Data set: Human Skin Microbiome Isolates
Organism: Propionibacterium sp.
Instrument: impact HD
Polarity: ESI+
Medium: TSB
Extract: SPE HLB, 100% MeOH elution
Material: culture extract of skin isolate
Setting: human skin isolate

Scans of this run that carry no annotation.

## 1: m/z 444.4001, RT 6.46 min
104.964 (3), 121.076 (3), 184.869 (6), 311.283 (100), 312.287 (21), 325.299 (5), 444.403 (7)

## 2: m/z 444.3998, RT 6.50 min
104.963 (4), 172.961 (6), 184.868 (6), 311.285 (100), 312.286 (26), 313.289 (6), 325.298 (4), 441.352 (6), 442.352 (5), 444.399 (6)

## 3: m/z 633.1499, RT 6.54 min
184.867 (7), 214.955 (4), 356.062 (3), 357.061 (5), 631.461 (5), 633.148 (100)

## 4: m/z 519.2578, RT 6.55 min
184.868 (8), 517.370 (4), 519.259 (100)

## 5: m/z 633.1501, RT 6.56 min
184.871 (2), 214.950 (2), 283.249 (3), 573.449 (1), 631.428 (2), 631.489 (2), 633.150 (100)

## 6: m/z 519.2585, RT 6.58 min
184.869 (10), 221.105 (3), 517.377 (4), 517.432 (3), 519.257 (100)

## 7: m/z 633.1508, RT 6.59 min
184.867 (2), 214.951 (3), 242.835 (3), 285.994 (3), 299.048 (3), 329.234 (29), 330.239 (8), 355.064 (4), 357.061 (3), 631.417 (4), 633.149 (100)

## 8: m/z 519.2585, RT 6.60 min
85.068 (2), 184.867 (6), 516.397 (3), 517.379 (3), 519.256 (100)

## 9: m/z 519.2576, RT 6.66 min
162.880 (3), 184.867 (6), 517.372 (7), 517.427 (3), 519.258 (100)

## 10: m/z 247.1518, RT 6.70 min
98.030 (2), 107.032 (5), 120.055 (3), 124.061 (100), 125.061 (7), 148.064 (17), 149.061 (3), 165.093 (10)

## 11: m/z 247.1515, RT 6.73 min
83.029 (10), 107.033 (10), 120.054 (4), 124.061 (100), 125.065 (3), 148.065 (21), 154.050 (4), 165.092 (6)

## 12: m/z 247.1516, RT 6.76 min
83.028 (8), 107.032 (10), 120.055 (5), 124.061 (100), 148.064 (36), 149.068 (3), 154.049 (4), 165.090 (13), 189.095 (3)

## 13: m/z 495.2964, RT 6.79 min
104.963 (4), 184.869 (7), 301.128 (4), 441.211 (9), 493.220 (3), 493.315 (4), 495.297 (100)

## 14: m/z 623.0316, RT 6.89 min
125.965 (6), 269.925 (7), 289.931 (9), 329.949 (6), 331.943 (15), 351.952 (9), 393.963 (28), 395.958 (6), 413.971 (18), 415.967 (14), 455.983 (20), 457.979 (7), 475.990 (25), 477.984 (40), 540.003 (100), 541.007 (10), 558.015 (37), 623.031 (83)

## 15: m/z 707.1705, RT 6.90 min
172.957 (2), 214.953 (2), 302.809 (1), 355.062 (2), 356.061 (2), 361.017 (1), 439.194 (1), 495.265 (3), 551.318 (3), 552.357 (1), 607.388 (1), 707.169 (100)

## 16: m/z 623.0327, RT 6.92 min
287.934 (5), 289.933 (8), 290.915 (6), 331.945 (16), 333.940 (5), 351.950 (9), 353.946 (5), 393.964 (23), 413.970 (14), 415.966 (15), 455.981 (21), 457.977 (8), 475.989 (24), 477.986 (43), 540.004 (100), 541.007 (10), 558.014 (30), 623.031 (76)

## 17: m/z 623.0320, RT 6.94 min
125.966 (6), 289.931 (9), 290.917 (6), 291.927 (6), 331.943 (13), 351.950 (8), 393.963 (24), 395.963 (6), 413.970 (18), 415.967 (16), 455.983 (24), 457.981 (9), 475.990 (25), 477.985 (41), 540.003 (100), 541.004 (11), 558.014 (35), 623.031 (86)

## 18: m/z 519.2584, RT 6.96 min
104.963 (3), 156.964 (2), 172.959 (2), 184.868 (8), 252.857 (3), 517.373 (5), 519.259 (100)

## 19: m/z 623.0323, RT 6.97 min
269.923 (6), 287.935 (7), 289.931 (8), 291.927 (6), 311.936 (6), 331.943 (14), 351.952 (8), 393.964 (25), 413.972 (17), 415.966 (20), 455.983 (21), 457.979 (6), 475.989 (25), 477.985 (37), 540.004 (100), 541.005 (11), 558.015 (29), 623.031 (86)

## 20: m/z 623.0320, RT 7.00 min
125.965 (6), 269.924 (6), 289.932 (6), 311.936 (6), 331.945 (10), 351.949 (7), 353.946 (5), 393.964 (24), 413.970 (13), 415.967 (13), 455.983 (19), 457.977 (8), 475.990 (25), 477.986 (37), 540.003 (100), 541.007 (10), 558.015 (36), 623.032 (98)

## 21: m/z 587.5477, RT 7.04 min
104.965 (2), 184.869 (4), 186.974 (2), 200.936 (1), 214.952 (2), 284.800 (2), 307.174 (2), 346.782 (2), 437.189 (2), 519.258 (23), 520.265 (12), 543.900 (2), 558.009 (4), 585.458 (2), 585.529 (4), 587.548 (100)

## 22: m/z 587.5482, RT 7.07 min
104.964 (2), 184.869 (2), 284.798 (1), 519.258 (19), 520.264 (5), 521.273 (2), 558.011 (2), 585.456 (3), 585.535 (2), 587.548 (100)

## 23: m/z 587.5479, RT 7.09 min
104.966 (1), 184.869 (2), 211.081 (1), 226.857 (1), 346.779 (1), 437.183 (1), 519.258 (13), 520.260 (5), 521.269 (1), 529.476 (1), 558.004 (1), 579.929 (1), 584.474 (1), 585.434 (3), 587.548 (100)

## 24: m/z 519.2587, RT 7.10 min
104.966 (2), 172.960 (3), 184.868 (5), 185.868 (2), 252.864 (2), 266.878 (2), 517.380 (5), 517.458 (4), 519.258 (100)

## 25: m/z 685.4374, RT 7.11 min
184.869 (1), 685.437 (100)

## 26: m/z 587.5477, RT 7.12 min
104.963 (1), 107.940 (1), 132.961 (1), 184.867 (1), 214.956 (1), 437.189 (1), 519.257 (9), 520.264 (2), 521.270 (1), 558.010 (1), 584.305 (1), 585.486 (1), 585.533 (1), 585.580 (1), 587.548 (100)

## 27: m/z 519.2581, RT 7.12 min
123.015 (2), 166.989 (2), 184.870 (12), 185.872 (2), 259.151 (2), 284.800 (3), 459.406 (3), 516.449 (2), 517.359 (3), 517.454 (4), 519.257 (100)

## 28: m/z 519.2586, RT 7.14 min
82.913 (2), 104.966 (2), 172.958 (2), 184.869 (6), 185.869 (2), 252.861 (4), 262.859 (2), 346.776 (2), 517.373 (3), 517.445 (5), 519.257 (100)

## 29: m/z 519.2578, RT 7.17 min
104.965 (2), 172.961 (4), 184.869 (6), 252.864 (2), 516.443 (3), 517.365 (5), 517.447 (3), 519.260 (100)

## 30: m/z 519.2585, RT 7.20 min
184.868 (5), 252.855 (2), 517.329 (2), 517.411 (2), 519.256 (100)
